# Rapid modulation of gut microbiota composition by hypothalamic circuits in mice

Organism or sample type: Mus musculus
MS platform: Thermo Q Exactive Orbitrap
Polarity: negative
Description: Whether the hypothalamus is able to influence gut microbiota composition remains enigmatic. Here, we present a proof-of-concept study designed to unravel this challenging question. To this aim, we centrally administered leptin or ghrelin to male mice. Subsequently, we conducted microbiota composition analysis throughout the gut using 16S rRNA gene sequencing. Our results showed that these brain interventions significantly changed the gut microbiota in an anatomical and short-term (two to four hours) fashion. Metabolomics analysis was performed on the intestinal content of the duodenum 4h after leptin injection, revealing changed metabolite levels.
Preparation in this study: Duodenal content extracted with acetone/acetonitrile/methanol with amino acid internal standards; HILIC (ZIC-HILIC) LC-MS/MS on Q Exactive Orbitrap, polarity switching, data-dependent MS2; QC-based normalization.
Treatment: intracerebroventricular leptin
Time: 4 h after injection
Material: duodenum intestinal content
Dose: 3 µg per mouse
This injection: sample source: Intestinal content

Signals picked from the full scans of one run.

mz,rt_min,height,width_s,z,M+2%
74.0249,14.09,8.6e4,54,-,-
254.0154,14.09,8.6e4,51,-,-
91.0297,14.09,7.0e4,26,-,-
255.0294,14.09,6.6e4,58,-,-
217.9923,14.09,6.4e4,55,-,-
72.9933,14.09,6.4e4,125,-,-
208.9352,14.09,4.4e4,45,-,-
218.1039,14.09,4.3e4,87,-,-
144.9929,14.09,4.2e4,145,-,-
157.0516,14.09,4.1e4,16,-,-
389.2220,14.09,3.9e4,13,-,-
116.9085,14.09,3.8e4,32,-,-
197.9638,14.09,3.5e4,42,-,-
420.2459,14.09,3.4e4,19,-,-
84.9437,14.09,3.2e4,29,-,-
218.0424,14.09,3.1e4,48,-,-
142.0520,14.14,3.5e5,19,-,-
165.0429,14.14,2.3e5,48,-,-
377.1315,14.14,1.7e5,13,-,-
173.0941,14.14,1.5e5,23,-,-
313.2386,14.14,1.1e5,26,-,-
281.0738,14.14,1.0e5,13,-,-
412.1324,14.14,1.0e5,19,-,-
126.0321,14.14,9.1e4,267,-,-
229.1560,14.14,8.8e4,22,-,-
160.8431,14.14,7.6e4,48,-,-
215.1404,14.14,6.0e4,23,-,-
232.9447,14.14,5.6e4,45,-,-
129.0333,14.14,4.9e4,32,-,-
236.0052,14.14,4.6e4,19,-,-
243.1714,14.14,4.0e4,51,-,-
153.0317,14.14,3.8e4,42,-,-
173.0829,14.14,3.6e4,32,-,-
311.2232,14.14,3.5e4,39,-,-
125.0006,14.14,3.4e4,35,-,-
121.9452,14.14,3.2e4,16,-,-
172.0623,14.14,3.0e4,19,-,-
218.0788,14.19,5.8e5,16,-,-
144.0314,14.19,2.1e5,32,-,-
182.9979,14.19,1.3e5,141,-,-
187.9426,14.19,1.2e5,64,-,-
228.9818,14.19,8.3e4,35,-,-
116.9299,14.19,6.6e4,51,-,-
124.0416,14.19,6.3e4,32,-,-
159.9731,14.19,6.0e4,39,-,-
188.9825,14.19,5.1e4,51,-,-
144.9246,14.19,4.9e4,55,-,-
235.9266,14.19,4.7e4,39,-,-
145.0155,14.19,3.1e4,29,-,-
143.0362,14.19,3.0e4,16,-,-
239.0786,14.19,2.7e4,16,-,-
75.0090,14.25,4.2e5,212,-,-
129.9770,14.25,2.8e5,55,-,-
248.9220,14.25,2.3e5,55,-,-
169.0516,14.25,1.3e5,58,-,-
376.1475,14.25,1.1e5,26,-,-
119.9483,14.25,1.0e5,45,-,-
565.0482,14.25,9.9e4,16,-,-
316.1263,14.25,8.8e4,13,-,-
102.9578,14.25,7.6e4,48,-,-
90.9866,14.25,6.9e4,119,-,-
248.9604,14.25,5.6e4,45,-,-
258.9156,14.25,5.1e4,39,-,-
107.9951,14.25,4.8e4,42,-,-
94.9726,14.25,4.2e4,58,-,-
221.9034,14.25,3.5e4,51,-,-
166.0156,14.25,3.4e4,26,-,-
154.9294,14.25,3.3e4,48,-,-
199.0730,14.25,2.7e4,26,-,-
182.9230,14.25,2.6e4,38,-,-
112.9386,14.30,5.0e5,13,-,-
91.0280,14.30,4.4e5,22,-,-
180.9740,14.30,1.2e5,55,-,-
368.1940,14.30,8.9e4,16,-,-
187.8618,14.30,8.9e4,29,-,-
162.8403,14.30,7.2e4,32,-,-
142.9829,14.30,7.0e4,48,-,-
135.9722,14.30,6.7e4,55,-,-
127.0526,14.30,4.8e4,267,-,-
207.9191,14.30,3.6e4,45,-,-
362.8756,14.30,3.3e4,19,-,-
235.9540,14.35,1.7e5,45,-,-
182.9808,14.35,1.0e5,64,-,-
157.9773,14.35,9.6e4,22,-,-
403.1377,14.35,9.5e4,10,-,-
388.1637,14.35,7.8e4,13,-,-
340.1423,14.35,6.5e4,16,-,-
275.0997,14.35,6.4e4,13,-,-
159.0674,14.35,5.1e4,260,-,-
240.9111,14.35,4.3e4,35,-,-
177.0415,14.35,4.1e4,148,-,-
124.0165,14.35,3.2e4,13,-,-
147.0504,14.35,2.9e4,19,-,-
267.1461,14.41,6.2e5,13,-,-
248.0889,14.41,3.5e5,13,-,-
86.0001,14.41,3.2e5,58,-,-
404.1425,14.41,2.2e5,13,-,-
338.1836,14.41,1.7e5,13,-,-
172.9588,14.41,7.2e4,61,-,-
113.0006,14.41,6.7e4,32,-,-
